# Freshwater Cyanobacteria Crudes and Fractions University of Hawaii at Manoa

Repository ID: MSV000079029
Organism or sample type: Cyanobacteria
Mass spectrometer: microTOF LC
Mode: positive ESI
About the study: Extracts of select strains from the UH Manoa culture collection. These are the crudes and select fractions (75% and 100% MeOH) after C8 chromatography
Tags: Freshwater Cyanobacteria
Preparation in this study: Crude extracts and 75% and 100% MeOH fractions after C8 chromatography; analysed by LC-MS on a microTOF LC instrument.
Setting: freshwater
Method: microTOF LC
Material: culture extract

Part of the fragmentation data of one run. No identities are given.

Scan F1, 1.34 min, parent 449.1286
195.044 17.0
199.035 13.5
216.966 14.0
231.056 68.4
251.073 17.5
259.999 17.5
266.037 14.0
273.122 12.9
278.968 12.3
285.167 19.9
287.072 16.4
293.057 30.4
297.900 12.3
299.012 21.6
301.143 21.6
305.139 12.9
306.131 18.7
307.896 17.5
310.908 17.5
311.080 15.8
321.270 12.3
325.284 12.3
328.370 12.3
338.250 15.2
349.074 18.7
350.886 17.5
363.135 13.5
367.974 12.3
384.092 14.0
402.062 14.6
406.162 12.9
406.312 21.1
414.828 12.9
428.171 14.6
447.185 30.4
449.134 100.0

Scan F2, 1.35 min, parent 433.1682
179.053 7.2
219.915 5.2
229.904 7.4
236.867 9.7
238.961 5.9
248.826 7.9
249.067 6.3
251.912 8.3
253.108 5.6
255.059 5.4
269.908 6.5
271.114 5.6
273.101 5.9
274.979 5.4
288.957 7.0
295.025 7.2
295.222 5.4
305.106 7.2
309.217 6.5
311.137 5.6
311.260 10.4
313.209 7.7
326.914 8.1
328.921 5.6
331.009 6.8
338.965 10.4
351.089 5.4
370.877 5.6
372.008 7.0
372.893 6.3
373.189 6.1
374.927 6.8
378.069 6.8
392.975 6.5
400.236 6.1
433.165 100.0

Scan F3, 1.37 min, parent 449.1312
137.138 20.3
209.004 17.1
231.053 26.0
240.887 16.5
244.083 13.3
246.879 25.3
264.023 22.2
271.009 20.3
275.092 15.8
276.027 14.6
278.096 12.7
286.902 17.7
288.124 28.5
291.107 13.9
296.966 17.1
297.900 22.2
313.028 27.9
314.078 16.5
315.050 16.5
324.095 21.5
331.206 20.9
339.000 15.2
339.881 20.9
345.190 14.6
346.130 21.5
346.862 13.3
363.074 15.8
364.229 13.9
364.874 20.3
383.904 17.7
387.234 22.2
389.885 18.4
407.860 13.9
430.931 18.4
447.171 21.5
449.134 100.0

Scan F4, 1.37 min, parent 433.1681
214.952 13.0
215.118 8.2
231.027 9.5
239.993 13.9
244.043 8.7
245.060 12.5
253.108 10.0
254.901 10.4
261.172 13.4
271.065 13.4
271.943 9.1
273.098 10.4
277.097 10.4
280.006 9.5
286.859 8.7
288.827 13.0
288.925 19.9
292.904 12.5
295.193 19.9
303.182 8.2
310.024 13.9
310.912 12.1
311.260 9.5
326.098 8.7
331.213 9.1
333.216 9.1
348.979 13.9
358.425 14.3
373.235 9.1
374.273 10.4
378.887 10.0
399.115 10.4
401.129 9.5
416.848 9.5
419.973 10.8
433.165 100.0

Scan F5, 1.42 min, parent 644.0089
218.971 23.1
229.074 25.4
304.950 15.7
306.867 25.4
308.981 14.9
372.979 23.9
373.189 17.2
375.878 19.4
381.398 22.4
390.817 18.7
394.455 26.1
415.972 17.2
439.844 20.2
444.850 21.6
450.948 17.2
454.434 32.1
457.496 20.9
477.996 17.2
504.785 18.7
508.788 21.6
520.007 20.9
522.117 16.4
523.327 15.7
540.987 17.2
561.993 22.4
567.852 21.6
582.021 15.7
602.020 84.3
603.037 26.1
604.016 20.9
604.894 18.7
620.149 21.6
624.204 20.9
639.957 16.4
641.571 25.4
644.011 100.0

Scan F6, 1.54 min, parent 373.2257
218.273 40.8
229.918 46.5
235.095 49.3
246.952 49.3
250.966 42.3
259.014 47.9
292.996 97.2
296.933 70.4
299.983 52.1
301.785 43.7
312.104 69.0
312.916 42.3
314.790 40.8
316.946 40.8
318.850 49.3
327.158 40.8
331.217 56.3
336.877 100.0
354.879 39.4
356.942 49.3

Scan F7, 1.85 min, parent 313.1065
159.092 11.3
165.032 11.3
171.039 10.0
172.970 14.7
179.048 10.8
205.041 14.7
209.041 36.4
210.071 14.3
211.054 14.7
212.065 12.1
213.888 11.7
223.084 12.5
228.058 24.2
231.050 24.7
232.081 100.0
235.046 21.2
237.053 13.4
245.072 43.3
248.123 10.4
248.948 11.7
252.925 10.8
263.080 35.9
265.122 15.1
271.084 18.2
271.922 22.1
272.049 10.8
274.050 13.0
287.075 10.8
292.935 15.1
293.049 21.2
294.890 14.7
295.035 10.8
296.900 14.7
301.121 15.6
311.069 19.0
311.250 17.3

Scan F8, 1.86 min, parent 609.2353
206.083 3.6
212.000 4.9
233.037 4.2
256.006 5.4
257.099 3.4
272.922 4.0
285.079 3.3
293.057 3.4
294.904 3.7
313.198 3.6
331.888 3.6
340.999 4.9
341.965 3.1
368.800 4.5
384.017 4.2
391.851 4.9
411.848 3.7
414.802 4.6
415.868 3.4
423.835 4.9
429.827 4.5
431.189 3.1
432.925 3.4
433.881 3.7
447.181 27.5
463.152 3.6
481.878 3.9
490.819 4.3
492.967 3.3
493.987 6.1
512.981 3.6
516.075 3.3
517.017 6.8
529.831 3.4
574.892 3.7
609.233 100.0

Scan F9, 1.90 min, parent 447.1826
218.980 18.4
220.085 17.8
225.021 17.8
226.889 17.8
232.059 20.4
245.080 17.1
247.102 38.8
250.942 17.1
259.085 19.1
262.937 17.1
268.078 17.1
271.040 17.1
272.859 25.7
282.846 23.0
289.066 17.8
292.915 17.1
299.078 18.4
302.872 20.4
307.012 24.3
317.079 25.7
331.066 19.1
341.234 19.1
343.062 16.4
349.128 18.4
352.381 25.0
357.991 19.1
359.240 17.8
365.069 24.3
367.130 21.1
377.833 23.0
378.823 18.4
380.154 19.1
386.118 16.4
395.836 30.3
445.178 21.7
447.177 100.0

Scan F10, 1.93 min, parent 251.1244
165.040 22.7
198.918 29.3
201.018 72.0
208.019 25.3
209.926 21.3
212.920 25.3
216.041 28.0
218.035 24.0
223.846 10.7
225.049 14.7
234.109 26.7
234.951 66.7
235.992 49.3
237.989 100.0
239.001 33.3
245.979 34.7
249.208 12.0

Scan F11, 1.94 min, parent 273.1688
149.030 43.1
163.081 43.1
198.082 52.9
203.102 47.0
204.112 49.0
212.948 49.0
215.055 52.9
218.019 25.5
218.085 41.2
232.075 47.0
233.009 58.8
234.951 100.0
237.004 45.1
248.957 13.7
252.956 86.2
253.027 31.4
254.875 49.0
271.208 41.2

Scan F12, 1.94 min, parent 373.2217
145.003 51.6
176.899 59.7
212.009 58.1
247.930 100.0
251.124 69.3
262.121 51.6
271.958 51.6
299.906 62.9
305.885 51.6
307.001 54.8
308.990 54.8
313.952 77.4
314.847 53.2
315.990 59.7
331.949 51.6

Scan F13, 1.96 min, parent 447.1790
193.073 8.1
234.099 7.7
238.932 13.8
248.967 8.1
251.127 13.5
253.064 11.1
253.142 8.4
259.938 11.5
267.109 14.5
269.050 8.4
271.124 8.1
272.932 10.4
273.048 8.1
282.021 11.1
282.911 9.1
291.042 8.8
301.907 8.4
325.051 10.1
325.247 10.8
330.881 9.4
339.200 10.8
353.111 11.5
354.898 10.4
359.331 11.1
366.093 8.8
382.906 10.1
402.995 10.1
409.476 17.8
419.163 11.1
422.851 8.1
426.135 8.8
438.007 8.8
442.112 8.1
445.168 22.6
445.285 20.2
447.183 100.0

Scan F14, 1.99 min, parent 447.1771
231.075 13.2
233.124 14.0
244.103 11.6
245.050 12.8
245.929 14.0
253.006 11.2
253.950 12.0
256.935 10.4
257.099 11.2
262.916 16.4
271.985 19.6
283.121 10.4
287.097 12.8
290.140 11.2
303.127 11.6
312.014 12.8
319.866 14.8
323.834 20.0
325.146 14.4
325.833 13.2
332.948 11.6
341.222 11.2
356.906 12.0
359.875 12.4
364.071 14.8
375.335 10.8
392.154 16.8
392.924 12.4
410.723 11.2
411.421 11.2
414.089 15.2
422.196 13.2
433.111 10.8
443.225 12.0
445.168 50.8
447.181 100.0

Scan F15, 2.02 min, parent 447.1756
163.040 46.1
213.898 63.5
220.918 50.0
232.036 65.4
234.069 63.5
235.114 42.3
235.897 75.0
241.075 55.7
246.079 46.1
256.108 44.2
265.033 51.9
269.207 46.1
284.091 71.2
284.941 48.0
285.134 48.0
287.103 100.0
287.940 57.7
292.933 48.0
299.123 51.9
304.126 55.7
305.919 76.9
318.124 51.9
320.996 42.3
325.097 46.1
339.094 53.8
343.853 48.0
346.067 55.7
359.234 100.0
367.887 46.1
374.162 48.0
392.836 46.1
417.090 46.1
421.803 48.0
427.201 50.0
429.312 55.7
445.166 76.9

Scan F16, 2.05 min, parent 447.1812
227.120 10.5
230.930 10.5
231.958 16.9
234.079 13.1
251.124 11.0
260.905 10.1
271.075 13.5
272.143 9.7
282.943 15.2
287.108 13.1
289.087 12.2
289.163 13.1
292.915 9.7
298.913 10.5
307.135 10.5
313.073 10.5
326.178 13.5
329.341 12.7
331.229 25.3
333.064 11.8
367.851 11.0
368.842 10.1
371.135 10.5
371.961 9.7
375.989 12.7
378.825 10.1
398.046 12.2
403.879 10.1
405.020 12.2
407.178 11.4
408.027 13.9
428.032 12.2
430.859 11.0
435.955 10.5
441.161 10.5
447.186 100.0

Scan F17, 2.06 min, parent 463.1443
226.083 19.0
233.933 25.5
242.046 18.2
245.070 16.8
254.082 21.2
255.069 27.7
261.966 18.2
262.049 19.0
263.087 25.5
283.082 25.5
299.211 22.6
300.082 31.4
301.093 29.9
308.836 17.5
311.080 29.9
322.883 21.9
323.165 17.5
328.901 27.0
329.884 24.1
333.320 21.2
347.349 21.2
350.158 16.8
350.886 19.0
353.938 16.8
372.943 17.5
373.152 17.5
377.239 21.9
392.215 19.7
418.185 22.6
421.280 21.9
427.715 21.9
437.220 17.5
439.970 19.0
448.191 24.8
461.121 21.9
463.146 100.0

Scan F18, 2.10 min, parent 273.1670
51.975 6.8
175.199 4.1
197.984 3.6
198.931 13.1
199.160 3.2
206.889 11.3
212.920 3.2
216.951 14.9
226.035 6.3
230.930 15.4
234.079 10.4
234.954 35.3
235.231 4.1
246.829 4.1
248.103 10.9
252.965 14.5
260.936 13.6
262.906 10.0
263.889 3.6
273.170 100.0

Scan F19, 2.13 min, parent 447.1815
147.029 3.6
229.086 5.7
230.098 3.5
232.080 4.5
235.080 3.4
239.087 4.4
245.070 4.8
245.160 3.9
247.104 3.2
249.106 3.4
250.034 3.8
252.095 3.1
257.102 3.9
266.973 3.2
267.951 3.5
285.124 2.8
287.118 5.7
292.087 3.5
299.906 4.5
317.056 3.8
320.105 4.2
327.965 2.8
332.123 2.8
342.071 3.1
344.019 3.6
345.190 3.1
351.269 4.1
352.093 3.0
357.955 4.7
371.135 3.8
386.118 3.1
387.234 3.8
407.242 3.5
441.121 4.9
444.259 5.4
447.181 100.0

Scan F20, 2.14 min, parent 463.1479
191.068 4.9
193.064 4.5
199.026 4.4
203.020 6.5
209.053 7.1
217.051 4.9
223.074 4.4
227.062 37.5
235.065 5.0
240.096 5.2
241.084 4.7
245.068 13.6
246.079 6.3
249.078 5.3
254.906 4.5
256.925 5.2
263.084 6.8
270.065 4.7
274.905 6.0
275.043 4.2
293.059 9.4
295.128 4.7
297.119 5.2
302.107 5.0
317.204 5.2
321.384 4.5
330.070 4.5
351.962 5.3
364.826 4.9
365.886 6.3
383.168 4.7
390.011 5.5
407.229 4.9
441.790 5.7
446.977 5.5
463.148 100.0

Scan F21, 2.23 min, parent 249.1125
172.953 18.1
186.931 5.8
203.929 10.1
204.950 39.1
206.038 11.6
216.057 19.6
234.987 6.5
235.985 100.0
236.995 18.1
237.839 19.6
246.769 5.1

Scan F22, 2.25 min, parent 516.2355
174.053 7.0
194.928 5.9
222.114 9.2
251.053 6.5
251.973 7.2
271.040 6.1
274.103 8.1
276.090 5.5
291.107 5.9
310.170 5.5
324.351 7.4
324.902 5.9
326.800 5.9
328.924 6.5
336.895 7.0
340.046 6.1
342.837 6.8
347.159 6.3
360.117 7.4
368.854 7.2
376.113 9.4
378.912 6.3
379.049 5.9
382.008 6.5
395.130 6.8
395.823 5.9
398.071 10.7
402.011 8.7
410.800 7.2
420.155 5.5
431.958 7.6
454.787 5.7
458.328 7.0
461.171 7.2
475.991 7.6
516.241 100.0

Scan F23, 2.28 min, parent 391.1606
214.103 54.1
219.811 57.4
225.164 52.4
229.924 83.6
243.933 75.4
251.084 62.3
252.935 57.4
270.876 72.1
279.980 60.6
281.155 60.6
290.009 65.6
297.988 100.0
301.135 88.5
309.947 85.3
319.991 54.1
331.960 57.4
347.005 82.0
353.962 54.1
357.099 65.6

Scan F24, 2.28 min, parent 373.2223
159.052 41.8
231.929 33.7
241.936 35.7
243.939 53.1
246.929 33.7
247.936 100.0
256.966 39.8
263.882 42.8
269.961 33.7
270.977 42.8
274.103 35.7
284.048 33.7
288.976 36.7
334.917 35.7
353.118 39.8
354.802 35.7
354.883 31.6

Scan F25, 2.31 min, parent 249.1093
175.055 5.9
198.927 17.1
200.973 15.9
213.916 17.7
216.047 23.5
217.182 5.3
219.084 15.9
232.104 10.0
235.877 4.1
235.988 100.0
241.075 17.1

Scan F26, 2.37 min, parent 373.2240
182.969 48.8
229.926 87.8
243.936 41.5
244.930 58.5
245.949 47.6
247.932 89.0
268.924 41.5
269.102 40.2
274.979 56.1
276.991 43.9
288.986 79.2
290.161 42.7
300.974 81.7
308.041 47.6
311.953 69.5
319.308 41.5
323.066 51.2
327.962 47.6
330.672 54.9
331.204 62.2
353.955 57.3
354.881 100.0
355.959 52.4

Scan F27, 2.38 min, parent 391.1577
209.109 65.1
224.085 55.6
227.062 84.1
236.965 54.0
237.888 58.7
247.932 57.1
251.128 55.6
263.075 82.5
269.929 74.6
270.913 88.9
271.920 60.3
285.091 68.3
290.981 74.6
292.127 98.4
316.069 61.9
317.996 100.0
329.989 58.7
351.950 73.0
360.171 57.1
373.164 76.2

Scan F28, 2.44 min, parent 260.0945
154.068 19.0
174.988 11.3
183.919 18.3
189.046 16.2
194.928 7.0
197.007 12.0
198.855 18.3
198.927 15.5
199.088 20.4
200.810 7.7
200.928 24.6
203.056 14.1
206.990 21.1
208.925 21.1
209.040 11.3
216.919 10.6
217.925 16.9
219.009 9.9
220.227 7.0
228.958 16.2
234.940 82.4
236.936 7.0
237.957 19.0
241.005 5.6
252.054 7.0
252.953 100.0
257.088 17.6
258.224 5.6

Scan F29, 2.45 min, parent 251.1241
168.933 16.2
170.922 21.3
182.961 11.9
198.927 21.3
201.090 6.2
204.941 22.5
206.038 10.6
207.771 5.0
208.930 17.5
213.059 18.8
215.036 10.0
216.047 38.1
216.929 13.1
218.038 18.8
232.940 21.3
234.961 25.0
235.990 100.0
236.995 20.6
237.993 71.9
239.001 13.1
249.148 16.9

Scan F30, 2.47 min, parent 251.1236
150.012 12.3
195.088 19.9
198.929 33.9
203.948 11.1
208.212 4.7
215.046 25.7
216.041 17.0
216.929 11.7
218.047 10.5
229.093 13.5
234.956 60.3
235.128 16.4
235.222 6.4
235.996 100.0
236.073 11.7
237.987 30.4
240.204 4.1
248.937 14.0

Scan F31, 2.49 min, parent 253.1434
196.051 13.5
198.936 5.8
203.920 8.3
204.941 11.5
211.073 13.5
216.047 6.4
216.948 12.8
218.047 10.3
221.079 13.5
223.970 9.0
226.122 21.2
227.072 12.2
234.954 19.9
235.991 35.9
237.988 100.0
238.996 12.2
239.997 15.4
241.183 5.8
247.992 10.3
250.064 5.8
251.014 23.1
251.134 27.6
253.143 54.5

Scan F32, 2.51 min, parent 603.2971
223.112 11.3
239.158 12.8
249.057 10.9
261.152 12.1
262.069 12.8
282.043 14.8
301.143 12.8
302.051 14.4
326.006 11.7
334.147 10.5
337.160 11.3
344.101 13.2
363.111 12.8
380.776 10.9
390.930 10.9
419.385 12.5
423.187 11.7
430.025 12.5
433.031 13.6
438.180 12.8
473.713 11.3
481.025 11.3
481.934 12.8
483.138 12.5
483.264 15.2
498.889 11.7
508.515 14.4
508.932 15.2
510.112 12.5
512.173 10.9
539.298 12.5
551.790 11.3
583.760 12.1
600.278 21.4
601.280 23.0
603.296 100.0

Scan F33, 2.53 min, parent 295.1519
161.020 12.9
176.958 12.4
185.088 11.4
188.950 8.4
189.090 13.4
195.953 21.8
198.002 8.9
198.936 8.9
204.002 8.4
208.037 6.4
212.985 9.4
215.065 12.4
221.867 7.4
222.028 12.4
225.078 8.4
227.081 9.9
230.117 14.9
232.852 9.4
234.089 8.9
234.954 9.4
235.134 23.8
237.109 17.3
242.065 10.4
243.774 12.9
244.073 8.4
252.125 10.4
252.925 18.8
261.100 10.4
261.966 9.9
270.159 12.9
273.101 17.8
275.180 14.9
276.889 14.4
276.970 6.4
277.894 11.4
295.151 100.0

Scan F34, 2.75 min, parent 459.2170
182.082 8.9
187.908 8.6
221.117 9.1
229.089 9.4
238.095 9.4
239.050 9.1
254.042 8.6
257.140 16.5
262.009 9.4
265.912 10.9
266.111 10.3
281.037 10.0
286.087 8.9
289.185 11.8
292.097 10.9
299.023 10.6
301.210 9.4
303.138 8.6
309.105 9.1
313.107 8.9
313.195 12.1
314.123 9.7
314.214 8.6
315.118 10.3
325.097 9.1
326.996 8.9
331.212 16.2
333.844 9.1
341.199 8.9
367.179 9.7
373.226 8.9
383.193 12.1
414.854 9.1
435.209 9.4
439.061 11.5
459.214 100.0

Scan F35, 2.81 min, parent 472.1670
158.041 67.4
163.113 95.4
171.932 74.4
192.108 81.4
211.045 79.1
231.037 69.8
241.065 67.4
265.071 65.1
265.164 74.4
271.082 65.1
276.080 74.4
290.900 76.8
292.043 83.7
292.981 69.8
293.120 81.4
302.115 69.8
309.127 81.4
310.103 95.4
311.141 74.4
337.886 93.0
345.143 76.8
350.170 65.1
371.012 65.1
376.088 69.8
379.136 67.4
385.042 67.4
388.062 74.4
392.144 69.8
401.207 67.4
405.157 97.7
423.170 65.1
426.266 65.1
428.837 72.1
430.885 100.0
443.158 67.4
449.320 76.8

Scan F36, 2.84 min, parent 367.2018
174.070 13.6
180.983 13.6
210.897 15.3
224.085 16.4
225.068 15.3
239.119 14.1
241.917 14.7
245.879 15.8
249.112 20.3
259.096 20.3
263.123 16.4
265.083 16.4
267.176 22.0
271.166 19.2
278.919 16.4
285.102 14.7
285.177 16.4
286.061 18.1
289.132 14.7
300.878 32.8
307.169 15.3
309.026 15.3
311.676 17.5
320.356 20.9
323.089 17.5
323.891 14.7
338.039 17.5
338.777 16.4
342.873 14.1
346.921 16.9
348.145 14.1
349.202 15.3
352.237 17.5
354.130 16.9
365.207 27.7
367.206 100.0

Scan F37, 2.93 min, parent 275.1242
168.084 8.8
180.923 10.2
195.971 12.4
196.176 11.7
196.918 5.8
198.020 8.8
198.925 17.5
199.935 13.9
208.893 5.8
216.940 43.8
217.935 16.1
224.027 14.6
230.078 19.7
234.050 23.4
234.733 9.5
234.953 100.0
235.955 27.0
248.103 8.0
248.203 16.8
250.932 11.7
251.862 5.1
252.783 5.8
252.970 32.1
258.967 24.8
260.946 18.2
263.096 16.1

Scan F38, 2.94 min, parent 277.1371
163.105 15.9
169.019 25.8
180.923 11.4
183.030 6.1
194.092 12.1
194.999 6.1
197.007 22.0
198.933 22.0
200.115 16.7
213.106 20.5
214.037 13.6
216.945 47.0
224.008 14.4
226.131 18.9
231.143 13.6
233.934 6.1
234.870 12.1
234.956 100.0
235.955 75.8
236.947 32.6
238.951 13.6
252.961 53.8
253.968 51.5
254.052 6.8
256.090 21.2
257.140 22.0
258.091 21.2
258.983 15.1
260.936 9.9
262.038 15.9
275.143 15.1

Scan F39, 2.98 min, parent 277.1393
186.975 6.6
198.929 33.0
203.875 6.1
203.939 17.3
206.120 13.7
207.890 4.6
214.934 11.2
216.948 12.2
217.051 4.1
217.953 8.6
220.133 9.6
233.163 7.6
234.955 100.0
235.942 10.2
236.945 12.2
237.918 4.6
240.946 13.2
245.062 15.2
248.123 11.7
252.960 29.4
253.991 7.6
254.947 9.6
257.119 7.6
257.968 12.2
258.947 11.7
259.958 9.1
260.989 16.7
263.030 14.2
265.102 9.6
272.038 8.1
274.039 11.2
275.159 6.6

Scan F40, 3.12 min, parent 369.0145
193.950 80.4
203.038 67.4
221.867 82.6
226.083 71.7
239.089 65.2
256.145 73.9
257.099 60.9
259.003 87.0
269.133 84.8
269.918 84.8
271.112 76.1
277.904 60.9
281.134 84.8
289.977 73.9
290.124 100.0
291.002 78.3
293.041 76.1
294.127 69.6
296.126 67.4
303.182 65.2
305.028 60.9
311.953 80.4
341.870 82.6
346.221 65.2
355.967 76.1
366.181 65.2
